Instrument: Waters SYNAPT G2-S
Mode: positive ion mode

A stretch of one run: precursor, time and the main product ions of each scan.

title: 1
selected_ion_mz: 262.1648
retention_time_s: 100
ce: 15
ms2:
  110.069: 228
  130.048: 211
  144.102: 638
  145.051: 300
  151.921: 599
  186.090: 220
  189.056: 228
  190.963: 233
  203.001: 322
  220.977: 328
  223.062: 372
  227.895: 239
  258.154: 244
  262.165: 999

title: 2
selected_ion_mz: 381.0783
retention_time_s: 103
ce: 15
ms2:
  124.993: 345
  162.077: 460
  163.092: 257
  167.058: 295
  187.023: 257
  188.055: 372
  192.052: 531
  205.046: 520
  205.052: 999
  206.080: 438
  207.990: 284
  252.071: 605
  295.972: 306
  381.081: 573

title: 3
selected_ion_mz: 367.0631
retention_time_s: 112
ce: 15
ms2:
  103.056: 88
  120.047: 83
  120.082: 303
  128.071: 84
  148.077: 98
  149.023: 132
  176.069: 169
  176.074: 131
  190.089: 159
  191.119: 131
  193.050: 999
  194.082: 104
  199.022: 74
  235.109: 161

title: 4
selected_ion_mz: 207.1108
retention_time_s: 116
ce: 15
ms2:
  104.052: 63
  121.078: 63
  132.045: 999
  133.049: 139
  145.080: 74
  149.106: 87
  151.039: 41
  160.040: 371
  174.811: 48
  178.049: 142
  178.087: 42
  207.110: 313

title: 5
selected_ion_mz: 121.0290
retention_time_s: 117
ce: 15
ms2:
  121.026: 999

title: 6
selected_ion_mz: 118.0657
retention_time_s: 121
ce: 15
ms2:
  100.407: 410
  103.056: 737
  118.064: 999

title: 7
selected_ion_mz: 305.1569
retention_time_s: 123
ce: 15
ms2:
  103.056: 7
  130.065: 10
  173.095: 7
  176.070: 11
  298.340: 5
  305.157: 999

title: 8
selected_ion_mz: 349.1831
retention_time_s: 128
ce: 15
ms2:
  176.071: 18
  349.183: 999

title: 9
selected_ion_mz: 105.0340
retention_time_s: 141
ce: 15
ms2:
  105.032: 999
  105.039: 753

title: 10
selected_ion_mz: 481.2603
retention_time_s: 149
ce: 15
ms2:
  481.261: 999

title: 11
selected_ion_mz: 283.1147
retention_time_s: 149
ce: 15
ms2:
  110.024: 30
  124.037: 34
  131.085: 36
  134.063: 56
  139.146: 42
  141.972: 30
  171.002: 36
  176.135: 28
  187.077: 33
  193.105: 59
  194.116: 55
  219.089: 29
  256.094: 29
  283.115: 999

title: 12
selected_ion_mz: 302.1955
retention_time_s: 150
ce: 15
ms2:
  100.086: 147
  122.060: 115
  128.061: 109
  130.065: 147
  144.104: 135
  147.014: 128
  172.040: 118
  172.076: 191
  175.980: 174
  199.010: 155
  204.832: 145
  220.027: 125
  225.105: 118
  302.196: 999

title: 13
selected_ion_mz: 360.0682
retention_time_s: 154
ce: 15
ms2:
  123.996: 408
  150.914: 356
  181.089: 377
  199.084: 440
  203.040: 408
  210.941: 534
  212.079: 419
  213.102: 999
  218.076: 492
  237.051: 419
  240.083: 534
  273.123: 513
  283.109: 680
  302.784: 534

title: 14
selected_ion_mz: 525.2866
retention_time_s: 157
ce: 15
ms2:
  525.287: 999

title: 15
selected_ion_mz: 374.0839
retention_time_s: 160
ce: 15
ms2:
  107.043: 170
  158.096: 158
  194.059: 179
  215.991: 152
  276.059: 241
  276.065: 230
  277.066: 246
  294.074: 220
  294.081: 155
  295.094: 179
  330.902: 161
  356.075: 207
  357.076: 277
  374.083: 999

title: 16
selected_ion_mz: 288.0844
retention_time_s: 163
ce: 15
ms2:
  119.084: 569
  130.069: 534
  133.028: 476
  135.982: 790
  138.058: 429
  170.099: 441
  173.058: 430
  176.991: 418
  187.045: 476
  204.104: 697
  225.090: 999
  229.034: 511
  242.080: 772
  273.122: 407

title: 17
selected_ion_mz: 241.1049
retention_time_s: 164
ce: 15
ms2:
  115.122: 736
  120.084: 815
  128.061: 683
  133.088: 736
  134.096: 631
  153.961: 999
  154.080: 815
  155.060: 631
  162.976: 683
  167.060: 920
  169.106: 868
  176.992: 841
  181.087: 710
  192.068: 710

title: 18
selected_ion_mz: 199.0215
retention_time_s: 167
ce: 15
ms2:
  106.090: 379
  115.054: 256
  123.032: 452
  135.081: 999
  143.087: 397
  156.045: 274
  156.092: 493
  158.974: 246
  160.969: 410
  163.056: 424
  167.034: 260
  172.077: 313
  175.078: 259
  176.036: 301

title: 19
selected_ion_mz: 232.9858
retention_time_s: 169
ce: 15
ms2:
  101.027: 684
  103.054: 848
  106.961: 712
  120.080: 807
  123.094: 433
  127.117: 575
  132.062: 479
  132.904: 438
  136.049: 493
  141.071: 520
  162.925: 614
  176.887: 862
  189.053: 999
  206.981: 547

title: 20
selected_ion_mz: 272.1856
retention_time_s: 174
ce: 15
ms2:
  130.125: 504
  132.904: 614
  133.980: 559
  153.028: 779
  163.992: 678
  164.965: 513
  174.001: 522
  189.025: 623
  190.976: 538
  190.981: 999
  201.057: 550
  213.114: 696
  220.006: 550
  235.030: 703

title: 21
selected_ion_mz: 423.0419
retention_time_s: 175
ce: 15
ms2:
  163.008: 310
  226.966: 270
  231.102: 200
  235.027: 894
  235.032: 516
  236.031: 200
  244.013: 277
  247.094: 234
  247.133: 239
  249.111: 214
  249.143: 210
  249.150: 256
  250.149: 203
  251.163: 999

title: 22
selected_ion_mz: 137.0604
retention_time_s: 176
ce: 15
ms2:
  121.029: 999

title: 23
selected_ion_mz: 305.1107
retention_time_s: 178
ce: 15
ms2:
  147.014: 141
  147.985: 384
  163.007: 359
  180.071: 999
  181.071: 156
  183.014: 86
  185.893: 79
  198.080: 172
  224.060: 441
  226.085: 101
  229.871: 90
  260.088: 92
  288.082: 96
  305.109: 249

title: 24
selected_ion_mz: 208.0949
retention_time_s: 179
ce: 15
ms2:
  117.029: 489
  119.050: 298
  119.074: 276
  121.029: 361
  121.105: 765
  129.044: 500
  134.053: 340
  147.045: 414
  149.023: 733
  155.083: 351
  163.040: 436
  168.078: 276
  192.039: 404
  192.049: 999

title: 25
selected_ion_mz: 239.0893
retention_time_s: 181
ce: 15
ms2:
  115.056: 553
  120.080: 339
  132.903: 308
  133.868: 395
  147.035: 371
  160.017: 358
  160.117: 999
  178.142: 308
  180.079: 410
  185.836: 347
  200.058: 308
  200.963: 584
  204.837: 442
  239.088: 450

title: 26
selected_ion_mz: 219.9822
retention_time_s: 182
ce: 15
ms2:
  109.124: 518
  125.976: 481
  133.065: 518
  135.119: 481
  137.072: 611
  138.963: 481
  147.043: 500
  148.072: 999
  149.027: 444
  149.061: 814
  150.019: 574
  151.922: 629
  168.982: 684
  178.080: 481

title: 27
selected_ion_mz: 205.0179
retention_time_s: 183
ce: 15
ms2:
  104.062: 434
  117.070: 923
  119.088: 434
  120.082: 603
  121.084: 434
  124.052: 659
  124.993: 544
  130.119: 509
  141.979: 528
  144.078: 434
  145.080: 452
  147.083: 999
  161.970: 603
  165.057: 622

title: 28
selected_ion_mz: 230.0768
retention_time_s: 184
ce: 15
ms2:
  118.062: 368
  128.063: 620
  130.065: 413
  132.906: 629
  133.079: 735
  142.077: 864
  145.100: 471
  146.976: 413
  150.915: 999
  152.906: 448
  168.076: 424
  175.038: 413
  178.089: 666
  214.100: 363

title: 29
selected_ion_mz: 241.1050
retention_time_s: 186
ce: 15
ms2:
  105.028: 999
  107.016: 618
  123.014: 854
  132.091: 563
  132.906: 708
  141.068: 599
  142.064: 545
  149.911: 854
  151.115: 708
  163.006: 545
  171.056: 618
  190.102: 563
  196.091: 672
  224.771: 581

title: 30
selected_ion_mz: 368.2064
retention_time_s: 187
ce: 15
ms2:
  115.055: 666
  116.064: 342
  123.007: 387
  137.062: 999
  141.968: 342
  163.076: 558
  163.089: 369
  171.997: 333
  181.999: 432
  189.060: 657
  191.096: 315
  192.103: 540
  243.068: 306
  368.209: 423

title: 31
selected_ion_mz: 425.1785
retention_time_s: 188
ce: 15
ms2:
  120.083: 443
  121.068: 412
  199.022: 628
  211.106: 451
  231.011: 500
  231.105: 491
  248.139: 999
  249.144: 475
  249.150: 596
  250.151: 565
  251.037: 427
  253.141: 411
  291.023: 620
  409.142: 475

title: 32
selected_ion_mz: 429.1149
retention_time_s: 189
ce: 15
ms2:
  120.901: 552
  182.969: 635
  195.022: 482
  223.026: 681
  224.031: 540
  225.022: 658
  242.078: 588
  249.048: 999
  250.048: 505
  253.988: 835
  255.070: 958
  271.005: 681
  311.138: 576
  339.229: 517

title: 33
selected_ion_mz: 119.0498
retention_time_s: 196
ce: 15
ms2:
  119.049: 999

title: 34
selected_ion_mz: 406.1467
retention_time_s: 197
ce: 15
ms2:
  119.050: 999
  120.052: 69
  190.121: 49
  199.020: 64
  212.104: 178
  217.032: 62
  230.114: 73

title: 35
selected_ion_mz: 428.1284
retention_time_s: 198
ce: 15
ms2:
  104.994: 398
  118.973: 296
  119.049: 214
  135.119: 244
  163.147: 234
  172.974: 234
  176.964: 229
  190.123: 497
  239.017: 278
  250.080: 434
  251.127: 999
  251.160: 393
  252.098: 253
  252.129: 619

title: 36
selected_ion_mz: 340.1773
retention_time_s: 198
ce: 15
ms2:
  161.106: 999
  167.119: 456
  175.095: 378
  175.115: 494
  193.998: 427
  197.997: 437
  202.084: 407
  214.090: 378
  216.032: 340
  221.028: 398
  233.932: 504
  240.954: 407
  283.001: 388
  312.235: 369

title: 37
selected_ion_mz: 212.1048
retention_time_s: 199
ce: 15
ms2:
  101.009: 718
  115.007: 435
  122.958: 326
  136.920: 413
  149.906: 999
  149.977: 718
  152.061: 392
  154.047: 566
  168.899: 392
  168.921: 408
  174.024: 451
  184.026: 413
  186.080: 348
  192.091: 392

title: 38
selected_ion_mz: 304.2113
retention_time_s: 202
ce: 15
ms2:
  105.998: 365
  120.011: 320
  128.063: 366
  133.992: 460
  145.048: 313
  157.148: 413
  172.044: 433
  188.035: 300
  201.070: 313
  209.872: 999
  220.070: 373
  225.050: 346
  227.888: 406
  263.067: 453

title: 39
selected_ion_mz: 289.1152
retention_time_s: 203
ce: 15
ms2:
  124.084: 170
  141.071: 96
  155.020: 93
  182.098: 89
  187.978: 139
  194.974: 99
  200.026: 93
  201.099: 160
  202.082: 102
  202.090: 148
  230.110: 108
  235.046: 204
  239.071: 120
  289.113: 999

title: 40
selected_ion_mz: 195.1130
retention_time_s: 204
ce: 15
ms2:
  107.047: 141
  111.889: 162
  113.967: 452
  121.040: 145
  130.039: 538
  133.992: 196
  134.098: 220
  135.046: 666
  136.103: 213
  138.961: 162
  142.077: 188
  144.054: 333
  167.088: 999
  182.027: 239

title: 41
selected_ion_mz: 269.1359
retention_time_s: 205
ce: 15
ms2:
  112.089: 490
  117.071: 547
  132.906: 886
  134.896: 792
  143.087: 565
  149.907: 792
  157.939: 999
  182.937: 698
  193.226: 509
  196.111: 603
  227.849: 679
  242.058: 622
  242.285: 528
  251.181: 509

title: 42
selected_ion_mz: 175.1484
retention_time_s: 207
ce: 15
ms2:
  105.071: 999
  106.039: 400
  107.050: 522
  109.981: 420
  115.058: 522
  120.068: 590
  121.100: 454
  130.079: 590
  131.089: 409
  133.102: 386
  135.012: 613
  144.079: 679
  148.992: 409
  161.103: 676

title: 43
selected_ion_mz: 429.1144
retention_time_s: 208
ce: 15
ms2:
  107.049: 891
  152.999: 645
  177.126: 999
  178.130: 938
  179.057: 599
  193.055: 645
  201.103: 645
  232.054: 692
  235.076: 722
  253.114: 738
  254.110: 575
  309.103: 799
  403.311: 753
  414.111: 599

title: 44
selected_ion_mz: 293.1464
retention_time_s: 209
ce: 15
ms2:
  121.977: 388
  123.958: 582
  132.902: 601
  141.144: 573
  151.047: 951
  161.976: 425
  171.043: 453
  187.994: 416
  193.975: 416
  211.074: 730
  214.141: 536
  215.789: 471
  223.091: 435
  293.149: 999

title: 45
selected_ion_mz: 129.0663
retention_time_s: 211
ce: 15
ms2:
  102.046: 821
  103.055: 999

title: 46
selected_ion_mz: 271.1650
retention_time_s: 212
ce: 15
ms2:
  137.058: 581
  143.075: 477
  145.090: 477
  165.072: 716
  171.078: 924
  176.963: 984
  181.065: 505
  189.971: 716
  192.049: 432
  197.082: 477
  211.094: 432
  213.112: 477
  232.880: 671
  241.080: 999

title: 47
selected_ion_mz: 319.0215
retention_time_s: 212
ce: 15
ms2:
  103.058: 385
  107.049: 602
  115.058: 518
  126.985: 445
  146.062: 638
  151.924: 397
  162.982: 722
  183.100: 590
  196.095: 819
  203.041: 999
  211.877: 433
  239.065: 867
  240.144: 782
  256.182: 470

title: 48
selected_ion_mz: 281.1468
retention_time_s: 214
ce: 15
ms2:
  115.055: 754
  121.105: 811
  134.098: 848
  143.074: 679
  152.030: 622
  152.998: 773
  166.081: 716
  169.058: 999
  170.059: 641
  184.006: 716
  185.029: 735
  201.049: 773
  263.140: 716
  281.144: 980

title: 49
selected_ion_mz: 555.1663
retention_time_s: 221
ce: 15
ms2:
  151.041: 652
  162.057: 856
  183.029: 632
  222.027: 816
  231.006: 652
  245.110: 958
  292.105: 652
  306.040: 693
  379.140: 937
  380.143: 714
  468.902: 652
  487.072: 754
  501.075: 877
  515.173: 999

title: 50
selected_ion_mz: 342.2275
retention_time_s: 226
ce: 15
ms2:
  122.108: 984
  128.062: 840
  129.068: 724
  130.075: 811
  163.111: 709
  191.988: 999
  192.922: 593
  193.099: 536
  228.105: 652
  260.031: 883
  260.090: 572
  267.122: 680
  327.197: 652
  342.227: 860

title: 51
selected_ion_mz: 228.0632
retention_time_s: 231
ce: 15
ms2:
  103.056: 899
  105.068: 469
  129.069: 528
  149.906: 508
  151.044: 997
  154.066: 506
  155.087: 606
  163.995: 508
  167.106: 645
  167.919: 489
  182.098: 587
  187.007: 999
  187.012: 507
  194.044: 665

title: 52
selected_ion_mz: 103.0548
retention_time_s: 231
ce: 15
ms2:
  103.052: 999

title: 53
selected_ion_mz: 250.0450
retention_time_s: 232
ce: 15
ms2:
  131.050: 192
  132.904: 776
  133.911: 91
  143.085: 80
  146.083: 138
  149.908: 999
  150.906: 102
  150.916: 355
  167.917: 407
  167.922: 278
  172.927: 99
  181.097: 80
  190.931: 263
  207.149: 80

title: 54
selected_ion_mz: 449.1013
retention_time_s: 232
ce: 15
ms2:
  153.018: 999
  200.988: 221
  211.001: 221
  245.031: 454
  251.084: 355
  273.143: 300
  274.075: 374
  274.144: 282
  275.162: 607
  276.066: 227
  277.114: 288
  340.262: 239
  387.852: 251
  406.823: 233

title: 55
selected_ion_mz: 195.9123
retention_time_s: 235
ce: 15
ms2:
  105.073: 326
  110.073: 424
  113.938: 271
  113.942: 544
  113.961: 863
  120.951: 999
  128.068: 375
  128.905: 798
  135.960: 293
  138.064: 228
  145.068: 309
  152.062: 261
  153.072: 880
  155.115: 342

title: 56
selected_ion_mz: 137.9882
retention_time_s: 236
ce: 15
ms2:
  122.099: 999

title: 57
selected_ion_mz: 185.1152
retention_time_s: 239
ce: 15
ms2:
  100.956: 333
  103.054: 355
  106.977: 577
  124.078: 422
  127.055: 400
  128.061: 999
  132.996: 333
  143.087: 511
  144.994: 422
  145.100: 422
  146.107: 621
  159.080: 311
  169.072: 755

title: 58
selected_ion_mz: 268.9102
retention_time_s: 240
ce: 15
ms2:
  101.021: 418
  114.985: 372
  137.067: 383
  166.933: 360
  168.080: 430
  178.072: 430
  186.860: 372
  192.913: 407
  197.057: 418
  198.123: 383
  206.981: 604
  209.051: 999
  227.063: 790
  259.065: 453

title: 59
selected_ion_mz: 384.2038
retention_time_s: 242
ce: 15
ms2:
  114.128: 999
  134.147: 692
  151.112: 599
  160.994: 845
  163.062: 784
  179.987: 584
  180.055: 507
  211.058: 553
  232.827: 569
  245.084: 522
  247.042: 709
  347.226: 722
  368.150: 522
  368.884: 722

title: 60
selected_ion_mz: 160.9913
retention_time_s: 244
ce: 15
ms2:
  108.539: 999
  117.072: 363
  159.090: 400

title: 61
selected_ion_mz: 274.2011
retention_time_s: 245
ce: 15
ms2:
  131.048: 97
  132.905: 244
  149.909: 190
  151.923: 95
  166.063: 137
  167.073: 999
  168.074: 93
  173.929: 106
  175.920: 116
  176.968: 149
  193.971: 95
  194.095: 281
  195.868: 93
  258.004: 108

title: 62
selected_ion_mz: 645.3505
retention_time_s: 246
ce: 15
ms2:
  267.061: 306
  270.846: 278
  292.182: 356
  327.186: 242
  332.986: 470
  367.104: 321
  387.357: 342
  436.755: 242
  457.205: 242
  480.454: 285
  507.876: 292
  635.351: 314
  645.344: 472
  645.355: 999

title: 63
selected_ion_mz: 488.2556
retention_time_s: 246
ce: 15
ms2:
  141.019: 275
  182.122: 289
  195.030: 223
  209.989: 223
  253.125: 282
  289.015: 245
  313.166: 999
  323.157: 245
  334.985: 534
  355.148: 312
  366.445: 289
  386.140: 312
  429.432: 312
  429.980: 267

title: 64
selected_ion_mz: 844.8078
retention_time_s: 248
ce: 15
ms2:
  189.044: 571
  209.096: 738
  211.000: 642
  271.029: 928
  285.001: 547
  333.127: 666
  387.004: 666
  481.150: 928
  484.038: 690
  494.019: 666
  643.954: 999
  698.321: 928
  758.740: 690
  784.891: 571

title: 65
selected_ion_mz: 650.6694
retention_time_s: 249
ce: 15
ms2:
  161.058: 872
  209.047: 932
  227.061: 576
  373.117: 534
  415.160: 713
  462.131: 999
  462.145: 646
  462.153: 720
  465.157: 534
  535.949: 534
  553.125: 589
  612.302: 658
  621.969: 520
  636.342: 754

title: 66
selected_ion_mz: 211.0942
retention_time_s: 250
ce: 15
ms2:
  112.993: 437
  129.016: 403
  129.060: 382
  132.906: 596
  137.022: 653
  139.099: 442
  143.981: 999
  150.908: 461
  154.982: 596
  157.067: 346
  167.089: 327
  168.078: 362
  190.127: 327
  190.999: 615

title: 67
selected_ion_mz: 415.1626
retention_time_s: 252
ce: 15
ms2:
  135.014: 131
  144.045: 103
  153.023: 106
  176.965: 108
  179.006: 103
  191.038: 314
  209.047: 999
  213.091: 114
  227.060: 987
  228.064: 181
  253.017: 228
  371.223: 128
  400.144: 150
  415.162: 200

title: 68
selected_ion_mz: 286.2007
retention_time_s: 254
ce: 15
ms2:
  124.881: 150
  135.009: 248
  157.078: 173
  157.097: 346
  166.073: 196
  168.884: 208
  172.858: 190
  184.080: 196
  209.871: 999
  217.889: 190
  223.118: 190
  241.099: 156
  256.062: 179
  271.127: 173

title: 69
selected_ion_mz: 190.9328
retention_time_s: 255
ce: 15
ms2:
  107.048: 217
  111.080: 203
  118.067: 478
  131.083: 579
  135.045: 999
  149.065: 492
  163.078: 405
  173.091: 333
  178.079: 232
  179.113: 434

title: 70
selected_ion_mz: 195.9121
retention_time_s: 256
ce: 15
ms2:
  120.953: 999
  126.046: 484
  127.054: 818
  128.059: 484
  129.069: 696
  138.066: 696
  152.060: 513
  158.963: 454
  163.998: 424
  171.081: 726
  182.078: 454

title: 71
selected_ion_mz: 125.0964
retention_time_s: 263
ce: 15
ms2:
  124.041: 999

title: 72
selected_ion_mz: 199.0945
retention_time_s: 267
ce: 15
ms2:
  108.966: 658
  115.054: 366
  141.069: 366
  142.079: 560
  165.072: 439
  170.096: 999
  176.901: 385

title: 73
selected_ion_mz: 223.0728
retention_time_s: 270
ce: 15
ms2:
  108.117: 301
  114.948: 313
  122.951: 668
  132.902: 928
  133.911: 424
  134.098: 315
  149.023: 999
  150.987: 753
  151.922: 479
  158.030: 356
  161.025: 342
  168.160: 410
  195.041: 315
  207.255: 684

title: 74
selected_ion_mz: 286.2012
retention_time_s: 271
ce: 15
ms2:
  110.071: 296
  117.071: 317
  119.087: 623
  133.034: 449
  149.031: 643
  174.023: 296
  174.101: 357
  175.041: 347
  180.096: 337
  198.898: 582
  200.960: 429
  209.874: 999
  210.878: 439
  227.884: 572

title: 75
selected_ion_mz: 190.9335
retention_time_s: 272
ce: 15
ms2:
  102.095: 654
  107.049: 309
  108.066: 436
  109.063: 291
  120.091: 345
  128.061: 799
  135.043: 545
  141.071: 327
  147.116: 309
  150.102: 708
  158.107: 708
  175.109: 999

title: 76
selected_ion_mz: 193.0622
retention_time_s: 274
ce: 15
ms2:
  106.956: 599
  107.051: 799
  109.041: 500
  110.073: 619
  110.140: 420
  111.982: 380
  113.940: 593
  115.054: 420
  129.063: 999
  135.045: 959
  135.120: 519
  154.074: 440
  160.037: 839
  181.053: 539

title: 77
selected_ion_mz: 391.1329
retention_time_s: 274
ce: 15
ms2:
  116.995: 51
  149.026: 88
  150.027: 52
  177.131: 61
  213.086: 88
  215.072: 89
  215.102: 67
  221.081: 65
  269.050: 52
  278.848: 65
  331.115: 108
  361.952: 105
  373.118: 89
  391.132: 999

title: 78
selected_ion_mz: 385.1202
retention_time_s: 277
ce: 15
ms2:
  174.034: 259
  176.987: 330
  194.160: 268
  211.136: 616
  221.004: 277
  222.956: 250
  264.798: 999
  277.080: 285
  292.010: 259
  298.909: 250
  304.099: 294
  304.798: 285
  308.861: 259
  345.102: 268

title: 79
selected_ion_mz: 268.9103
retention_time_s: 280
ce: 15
ms2:
  124.075: 573
  124.881: 400
  132.901: 320
  141.069: 386
  145.086: 386
  149.908: 999
  155.084: 453
  172.092: 304
  172.867: 346
  187.077: 466
  190.979: 333
  203.004: 360
  229.057: 346
  242.197: 293

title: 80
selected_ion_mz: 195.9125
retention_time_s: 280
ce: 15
ms2:
  104.061: 341
  105.031: 373
  115.964: 490
  116.930: 320
  120.951: 999
  128.063: 554
  133.914: 853
  139.039: 405
  139.052: 299
  141.072: 320
  152.063: 639
  158.971: 490
  170.076: 746
  194.099: 810

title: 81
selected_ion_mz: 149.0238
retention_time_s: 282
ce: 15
ms2:
  115.053: 999

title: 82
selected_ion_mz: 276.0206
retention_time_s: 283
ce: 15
ms2:
  118.065: 72
  166.067: 122
  167.073: 969
  168.077: 201
  180.080: 117
  181.085: 45
  194.097: 168
  195.103: 97
  246.982: 171
  247.986: 60
  276.021: 999

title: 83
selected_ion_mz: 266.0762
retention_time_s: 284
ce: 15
ms2:
  130.047: 452
  132.903: 677
  135.908: 576
  149.022: 626
  152.107: 982
  166.938: 652
  185.988: 491
  192.913: 693
  193.140: 542
  208.930: 525
  222.088: 999
  223.086: 593
  223.099: 542
  251.172: 508

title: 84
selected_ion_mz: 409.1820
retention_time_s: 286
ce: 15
ms2:
  130.864: 58
  135.082: 61
  137.998: 75
  186.020: 70
  199.026: 87
  211.857: 69
  230.177: 63
  233.151: 999
  234.153: 79
  287.336: 106
  299.132: 63
  324.219: 73
  374.002: 70
  399.254: 94

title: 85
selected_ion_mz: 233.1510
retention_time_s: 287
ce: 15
ms2:
  113.978: 95
  132.904: 999
  133.912: 303
  133.916: 118
  134.892: 110
  135.901: 92
  149.908: 438
  150.913: 527
  155.025: 83
  159.078: 187
  162.000: 86
  167.916: 219
  181.917: 136
  199.040: 190

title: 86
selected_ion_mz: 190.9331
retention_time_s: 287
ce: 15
ms2:
  105.072: 301
  107.051: 999
  107.085: 317
  121.030: 310
  129.070: 650
  130.072: 365
  133.164: 380
  135.046: 666
  135.901: 396
  148.115: 301
  157.149: 396
  158.109: 317
  161.096: 567
  176.108: 634

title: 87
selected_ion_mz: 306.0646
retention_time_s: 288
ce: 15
ms2:
  117.069: 72
  147.996: 78
  167.075: 304
  194.096: 195
  204.071: 70
  207.882: 75
  209.874: 999
  210.880: 80
  227.881: 236
  246.983: 110
  250.900: 539
  274.024: 209
  276.019: 455
  277.023: 137

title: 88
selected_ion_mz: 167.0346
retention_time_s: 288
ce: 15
ms2:
  115.054: 103
  121.065: 999
  122.069: 262
  126.969: 75
  128.969: 60
  153.023: 79

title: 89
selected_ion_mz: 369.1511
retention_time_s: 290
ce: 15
ms2:
  107.086: 671
  114.064: 611
  118.012: 551
  131.059: 522
  135.078: 536
  135.116: 999
  184.064: 522
  195.038: 581
  204.955: 551
  294.981: 745
  305.990: 596
  315.365: 775
  348.685: 581
  351.925: 551

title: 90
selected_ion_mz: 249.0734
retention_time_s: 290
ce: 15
ms2:
  132.904: 608
  133.064: 74
  140.827: 70
  145.001: 106
  149.906: 999
  150.906: 234
  150.914: 412
  151.901: 106
  151.921: 78
  161.058: 72
  167.917: 431
  188.151: 84
  190.932: 483
  221.864: 90

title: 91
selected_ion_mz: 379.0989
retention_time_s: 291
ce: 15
ms2:
  110.140: 602
  146.104: 619
  162.017: 587
  166.005: 523
  179.985: 666
  184.970: 490
  195.007: 539
  203.068: 999
  236.035: 460
  237.990: 460
  257.999: 523
  280.861: 476
  295.064: 460
  323.151: 571
